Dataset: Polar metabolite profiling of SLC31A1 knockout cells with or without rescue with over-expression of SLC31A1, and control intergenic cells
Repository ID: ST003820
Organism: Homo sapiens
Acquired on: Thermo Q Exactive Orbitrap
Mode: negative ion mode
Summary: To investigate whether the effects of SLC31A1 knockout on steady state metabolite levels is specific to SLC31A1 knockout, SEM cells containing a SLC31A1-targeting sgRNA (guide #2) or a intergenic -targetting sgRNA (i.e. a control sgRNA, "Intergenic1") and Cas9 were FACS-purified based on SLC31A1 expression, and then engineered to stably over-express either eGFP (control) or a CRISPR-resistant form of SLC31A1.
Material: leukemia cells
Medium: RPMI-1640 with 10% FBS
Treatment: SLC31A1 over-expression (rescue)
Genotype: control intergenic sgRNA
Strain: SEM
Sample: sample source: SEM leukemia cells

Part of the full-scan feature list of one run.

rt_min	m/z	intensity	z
3.38	123.008	1.1e6	-
3.38	381.970	7.4e5	-
3.38	887.856	4.4e5	-
3.38	80.012	4.2e5	-
3.38	88.004	4.0e5	-
3.40	172.958	3.4e6	-
3.40	151.005	2.4e6	-
3.40	260.923	2.1e6	-
3.40	178.984	1.7e6	-
3.40	232.925	1.6e6	-
3.40	379.007	1.5e6	-
3.40	392.987	1.4e6	1
3.40	153.988	9.5e5	-
3.40	154.947	9.5e5	-
3.40	148.988	9.5e5	-
3.40	366.979	7.5e5	-
3.40	184.952	7.2e5	-
3.40	221.022	6.2e5	-
3.40	196.007	5.7e5	-
3.40	449.923	5.7e5	-
3.40	222.971	5.7e5	-
3.40	162.993	5.5e5	-
3.40	224.986	5.3e5	-
3.40	152.982	5.2e5	-
3.40	292.892	4.6e5	-
3.40	426.881	4.4e5	-
3.40	151.001	4.3e5	-
3.40	306.965	3.5e5	-
3.40	262.975	3.4e5	-
3.40	285.025	3.2e5	-
3.43	135.030	3.9e6	-
3.43	95.980	1.5e6	-
3.43	120.009	1.2e6	-
3.43	100.986	1.1e6	-
3.43	148.023	7.3e5	-
3.43	117.019	6.5e5	-
3.43	178.928	3.2e5	-
3.43	488.912	3.2e5	-
3.46	76.970	2.3e6	-
3.46	204.981	1.4e6	-
3.46	166.999	1.2e6	-
3.46	99.009	9.7e5	-
3.46	180.997	7.8e5	-
3.46	127.004	6.0e5	-
3.46	89.024	5.5e5	-
3.46	136.040	3.8e5	-
3.46	427.168	3.8e5	-
3.46	108.975	3.5e5	-
3.48	168.999	3.3e6	1
3.48	151.005	1.6e6	-
3.48	134.007	5.8e5	-
3.48	427.002	4.1e5	-
3.51	186.965	7.8e5	-
3.51	153.988	7.5e5	-
3.51	584.908	5.5e5	-
3.51	464.893	3.2e5	-
3.51	123.020	3.1e5	-
3.53	552.937	2.0e6	-
3.54	886.854	1.0e6	-
3.54	170.010	1.0e6	-
3.54	526.863	9.5e5	1
3.54	152.982	8.4e5	-
3.54	274.985	6.8e5	-
3.54	155.976	6.5e5	-
3.54	322.981	4.6e5	-
3.54	554.932	4.5e5	-
3.54	299.122	4.1e5	-
3.56	183.066	2.0e6	-
3.56	876.864	1.5e6	-
3.56	366.970	6.9e5	-
3.56	427.174	5.9e5	-
3.56	450.916	4.8e5	-
3.56	426.709	4.6e5	-
3.56	367.971	4.5e5	-
3.58	553.939	7.5e5	-
3.59	854.883	3.3e6	-
3.59	426.899	1.7e6	-
3.59	856.880	1.5e6	-
3.59	414.920	1.3e6	-
3.59	462.900	1.2e6	-
3.59	133.995	7.4e5	-
3.59	426.839	4.3e5	-
3.61	375.939	3.9e5	-
3.61	340.953	3.7e6	-
3.61	426.914	3.2e6	-
3.61	170.958	2.1e6	-
3.61	412.956	1.4e6	-
3.61	153.988	1.3e6	-
3.61	134.007	1.2e6	-
3.61	152.995	1.0e6	-
3.61	122.025	8.3e5	-
3.61	256.237	4.9e5	-
3.61	261.949	3.9e5	-
3.61	384.954	3.2e5	-
3.63	384.944	2.2e6	-
3.64	138.968	2.6e6	-
3.64	319.970	2.2e6	-
3.64	448.920	2.0e6	-
3.64	87.045	1.5e6	-
3.64	139.963	1.4e6	-
3.64	295.964	1.4e6	-
3.64	125.036	1.3e6	-
3.64	153.007	7.6e5	-
3.64	426.703	7.4e5	-
3.64	366.989	7.2e5	-
3.64	404.929	7.0e5	-
3.64	394.924	5.7e5	-
3.64	296.956	4.9e5	-
3.67	151.963	3.8e6	-
3.67	339.961	3.7e6	1
3.67	142.963	3.4e6	-
3.67	394.945	3.3e6	-
3.67	172.958	2.6e6	-
3.67	216.933	2.0e6	-
3.67	156.966	1.9e6	-
3.67	335.017	1.5e6	-
3.67	492.878	1.4e6	-
3.67	106.736	1.3e6	-
3.67	137.036	1.1e6	-
3.67	141.955	9.2e5	-
3.69	82.996	3.5e6	-
3.69	123.009	2.7e6	-
3.69	229.954	2.3e6	-
3.69	127.976	1.8e6	-
3.69	168.966	1.5e6	-
3.72	185.960	3.5e6	1
3.72	522.960	1.6e6	-
3.72	184.952	1.5e6	-
3.72	308.960	1.3e6	-
3.72	113.960	1.1e6	-
3.72	395.176	7.8e5	-
3.74	293.953	7.4e5	-
3.75	824.909	2.9e6	-
3.75	844.891	2.4e6	-
3.75	127.972	2.1e6	-
3.75	109.987	1.1e6	-
3.75	426.698	8.4e5	-
3.77	618.955	1.4e6	-
3.77	395.995	7.7e5	-
3.77	855.885	1.7e6	-
3.77	302.967	1.6e6	-
3.77	155.976	1.2e6	-
3.77	243.985	8.0e5	-
3.79	307.000	6.5e5	-
3.80	261.959	2.7e6	-
3.80	114.968	1.7e6	-
3.80	155.963	1.6e6	-
3.80	129.019	1.4e6	-
3.80	139.985	1.2e6	-
3.82	417.951	9.5e5	-
3.83	128.964	3.3e6	-
3.83	154.996	2.8e6	-
3.83	243.990	1.3e6	-
3.83	372.957	1.1e6	-
3.83	291.949	1.1e6	-
3.83	261.990	9.2e5	-
3.85	123.999	3.5e6	-
3.85	394.923	2.7e6	-
3.85	105.022	1.5e6	-
3.87	306.971	1.1e6	-
3.87	277.944	9.4e5	-
3.88	231.955	1.1e6	-
3.90	426.968	1.5e6	-
3.91	220.019	2.9e6	-
3.91	117.019	2.5e6	-
3.91	156.001	2.0e6	-
3.91	229.954	1.8e6	-
3.91	494.891	1.5e6	-
3.91	197.983	1.4e6	-
3.91	293.954	9.7e5	-
3.93	259.970	2.9e6	-
3.93	92.014	2.3e6	-
3.93	197.977	1.9e6	-
3.96	395.177	3.5e6	-
3.96	167.005	3.1e6	-
3.96	168.984	1.9e6	-
3.96	233.977	1.6e6	-
3.96	234.970	1.3e6	-
3.96	343.967	1.0e6	-
3.98	112.987	2.7e6	-
3.98	229.016	2.4e6	-
3.98	174.002	1.9e6	-
3.98	229.998	1.7e6	-
3.98	293.176	1.7e6	-
3.98	417.950	1.3e6	-
4.01	212.984	2.4e6	-
4.01	258.012	2.0e6	-
4.01	156.996	2.0e6	-
4.01	261.989	1.2e6	-
4.04	201.021	2.5e6	-
4.04	257.955	2.4e6	-
4.04	168.046	1.6e6	-
4.04	395.045	1.3e6	-
4.06	275.013	6.1e5	-
4.06	335.017	3.7e6	-
4.06	245.972	3.7e6	-
4.06	175.010	3.1e6	-
4.06	310.978	1.6e6	-
4.06	88.106	1.3e6	-
4.09	156.001	2.8e6	-
4.09	228.008	1.8e6	-
4.09	394.916	1.8e6	-
4.12	87.996	2.8e6	-
4.12	185.961	2.4e6	-
4.12	202.987	2.2e6	-
4.12	94.996	2.1e6	-
4.14	257.870	3.5e6	-
4.14	123.986	3.2e6	-
4.14	111.994	3.1e6	-
4.14	306.962	1.9e6	-
4.16	618.955	5.7e5	-
4.17	243.985	2.5e6	-
4.20	167.005	3.7e6	-
4.20	259.970	3.5e6	-
4.20	395.008	2.9e6	-
4.20	430.928	2.4e6	-
4.20	233.986	1.9e6	-
4.22	198.002	2.8e6	-
4.22	168.984	2.4e6	-
4.22	259.963	1.6e6	-
4.25	262.983	2.5e6	-
4.25	305.978	2.1e6	-
4.25	823.912	2.1e6	-
4.25	395.038	2.1e6	-
4.25	258.020	1.8e6	-
4.28	122.007	3.1e6	-
4.28	395.169	1.7e6	-
4.28	78.906	1.6e6	-
4.30	243.990	1.7e6	-
4.30	395.030	2.0e6	-
4.32	395.995	2.1e6	-
4.32	261.633	1.7e6	-
4.32	395.024	1.1e6	-
4.33	234.970	1.4e6	-
4.33	302.015	1.4e6	-
4.36	256.974	3.4e6	-
4.36	258.028	1.8e6	-
4.38	201.021	3.7e6	-
4.38	345.002	2.1e6	-
4.40	286.972	4.6e5	-
4.41	230.995	2.5e6	-
4.41	88.106	2.5e6	-
4.41	88.107	2.3e6	-
4.41	228.008	2.1e6	-
4.41	228.996	1.9e6	-
4.43	795.935	3.4e6	-
4.43	198.002	3.1e6	-
4.43	275.013	1.2e6	-
4.45	306.962	1.2e6	-
4.46	134.007	3.9e6	-
4.46	352.981	3.7e6	-
4.46	205.974	2.9e6	-
4.46	123.986	2.9e6	-
4.46	258.008	2.2e6	-
4.46	307.009	2.1e6	-
4.51	177.979	3.6e6	-
4.51	395.008	3.4e6	-
4.51	226.009	2.2e6	-
4.51	229.016	1.9e6	-
4.53	395.941	2.1e6	-
4.54	228.008	2.0e6	-
4.54	243.990	1.5e6	-
4.57	309.993	2.5e6	-
4.57	394.893	2.3e6	-
4.57	258.023	1.8e6	-
4.59	813.923	3.8e6	-
4.59	198.002	2.9e6	-
4.59	156.996	2.7e6	-
4.59	293.969	1.6e6	-
4.62	258.090	3.7e6	-
4.62	153.988	3.3e6	-
4.64	395.941	2.1e6	-
4.65	261.990	3.8e6	-
4.67	335.017	1.7e6	-
4.69	395.015	2.2e6	-
4.70	156.001	3.6e6	-
4.70	822.911	3.3e6	-
4.70	262.977	1.5e6	-
4.75	186.957	2.7e6	-
4.75	184.022	1.9e6	-
4.77	263.992	9.1e5	-
4.78	394.884	2.2e6	-
4.78	258.027	2.2e6	-
4.78	140.990	2.1e6	-
4.78	243.985	2.1e6	-
4.80	261.625	1.3e6	-
4.81	225.997	3.4e6	-
4.81	310.977	2.9e6	-
4.81	200.013	2.5e6	-
4.81	194.011	2.4e6	-
4.81	306.962	2.1e6	-
4.82	275.013	1.8e6	-
4.83	258.091	3.9e6	-
4.83	233.982	3.8e6	-
4.86	395.016	3.1e6	-
4.86	156.001	3.1e6	-
4.89	348.012	2.6e6	-
4.89	257.934	1.1e6	-
4.91	394.877	2.2e6	-
4.91	260.970	2.1e6	-
4.91	302.014	1.7e6	-
4.93	275.013	9.2e5	-
4.94	394.916	3.1e6	-
4.94	226.009	2.5e6	-
4.96	139.985	3.0e6	-
4.96	228.008	2.9e6	-
4.96	416.947	2.2e6	-
4.96	261.989	1.6e6	-
4.99	225.997	3.3e6	-
5.02	258.008	2.1e6	-
5.02	335.016	1.6e6	-
5.04	310.977	2.4e6	-
5.04	394.908	2.2e6	-
5.04	394.778	1.5e6	-
5.07	257.869	3.7e6	-
5.07	258.004	2.7e6	-
5.10	194.011	2.1e6	-
5.12	201.021	3.7e6	-
5.12	164.989	3.5e6	-
5.12	156.001	3.5e6	-
5.12	395.023	2.6e6	-
5.12	275.013	2.4e6	-
5.12	205.974	2.0e6	-
5.14	307.000	2.9e6	-
5.15	153.989	3.1e6	-
5.15	258.028	2.4e6	-
5.15	394.885	2.3e6	-
5.15	243.990	1.5e6	-
5.17	395.989	2.2e6	-
5.18	395.941	3.3e6	-
5.19	395.934	1.4e6	-
5.20	200.013	2.8e6	-
5.20	395.047	1.9e6	-
5.25	395.995	3.1e6	-
5.26	232.993	3.4e6	-
5.26	395.179	2.8e6	-
5.26	306.843	1.4e6	-
5.27	263.992	9.9e5	-
5.28	174.002	2.9e6	-
5.28	395.031	2.5e6	-
5.31	201.992	3.9e6	-
5.31	230.995	2.5e6	-
5.35	258.006	9.8e5	-
5.36	139.985	3.0e6	-
5.36	243.990	1.6e6	-
5.39	88.107	3.3e6	-
5.39	120.999	2.1e6	-
5.39	305.979	2.0e6	-
5.41	257.960	3.4e6	-
5.41	259.970	3.3e6	-
5.41	88.108	2.7e6	-
5.41	345.002	2.3e6	-
5.41	256.974	2.2e6	-
5.44	88.105	3.7e6	-
5.46	395.008	3.7e6	-
5.47	201.992	3.5e6	-
5.47	307.009	1.7e6	-
5.49	395.046	2.1e6	-
5.49	154.963	3.7e6	-
5.49	201.002	3.6e6	-
5.49	306.962	2.2e6	-
5.49	91.740	1.8e6	-
5.52	174.002	3.5e6	-
5.52	175.010	3.4e6	-
5.52	181.992	3.4e6	-
5.52	212.984	3.2e6	-
5.52	394.750	3.2e6	-
5.52	225.997	3.2e6	-
5.52	164.989	2.6e6	-
5.52	78.906	2.2e6	-
5.52	205.974	2.2e6	-
5.52	156.996	2.1e6	-
5.54	395.989	2.1e6	-
5.55	124.987	3.4e6	-
5.55	156.001	2.8e6	-
5.55	112.987	2.7e6	-
5.55	258.004	2.7e6	-
5.55	257.956	2.3e6	-
5.55	226.009	1.9e6	-
5.55	261.989	1.8e6	-
5.55	310.978	1.6e6	-
5.55	302.015	1.4e6	-
5.57	177.979	3.9e6	-
5.57	198.002	2.4e6	-
5.57	197.977	2.3e6	-
5.57	200.013	2.3e6	-
5.57	138.992	1.8e6	-
5.57	262.983	1.5e6	-
5.60	230.008	3.4e6	-
5.60	335.017	2.9e6	-
5.60	309.993	1.1e6	-
5.63	167.005	2.0e6	-
5.63	395.038	1.2e6	-
5.63	230.995	1.1e6	-
5.65	271.035	2.6e6	-
5.65	196.040	2.5e6	-
5.65	394.908	1.1e6	-
5.65	366.971	9.5e5	-
5.65	394.779	8.1e5	-
5.68	148.994	3.2e6	-
